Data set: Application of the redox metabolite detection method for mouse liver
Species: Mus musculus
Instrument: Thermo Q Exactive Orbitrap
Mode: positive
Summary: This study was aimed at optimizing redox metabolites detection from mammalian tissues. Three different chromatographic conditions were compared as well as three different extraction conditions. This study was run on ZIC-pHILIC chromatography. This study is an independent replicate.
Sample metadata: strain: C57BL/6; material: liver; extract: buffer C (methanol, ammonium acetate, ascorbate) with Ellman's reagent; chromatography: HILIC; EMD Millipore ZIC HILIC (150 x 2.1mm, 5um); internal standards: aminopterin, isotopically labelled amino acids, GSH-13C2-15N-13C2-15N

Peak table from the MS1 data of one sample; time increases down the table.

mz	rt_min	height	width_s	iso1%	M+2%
257.968	13.46	2.7e4	13	-	-
168.123	13.49	2.7e4	9	-	-
123.040	13.53	1.7e5	594	-	-
186.912	13.53	5.4e4	85	-	-
240.142	13.53	3.6e4	44	-	-
211.169	13.53	3.0e4	13	-	-
101.060	13.53	2.9e4	15	-	-
107.070	13.53	2.7e4	37	-	-
139.018	13.57	1.8e5	32	-	-
203.956	13.57	5.8e4	66	-	-
137.984	13.57	4.2e4	83	-	-
256.263	13.60	3.1e4	22	-	-
155.118	13.60	2.8e4	24	-	-
204.123	13.64	3.4e5	9	-	-
147.076	13.64	2.2e5	9	-	-
208.118	13.64	1.3e5	9	-	-
202.069	13.64	9.7e4	9	-	-
137.046	13.64	8.8e4	9	-	-
203.053	13.64	8.0e4	9	-	-
163.079	13.64	6.1e4	9	-	-
261.121	13.64	3.9e4	13	-	-
138.091	13.64	3.2e4	83	-	-
444.332	13.64	3.1e4	20	-	-
493.350	13.64	3.0e4	33	-	-
521.381	13.64	2.9e4	13	-	-
325.160	13.68	8.0e4	20	-	-
84.044	13.68	2.7e4	35	-	-
399.144	13.68	2.7e4	20	-	-
125.038	13.68	2.6e4	20	-	-
308.885	13.71	3.3e4	33	-	-
161.092	13.71	3.2e4	46	-	-
178.035	13.71	2.9e4	11	-	-
260.880	13.71	2.8e4	22	-	-
253.180	13.75	3.3e4	195	-	-
179.064	13.75	2.9e4	26	-	-
280.162	13.75	2.7e4	33	-	-
157.170	13.79	1.1e5	90	-	-
714.642	13.79	5.0e4	9	-	-
142.086	13.79	2.8e4	44	-	-
372.065	13.79	2.7e4	57	-	-
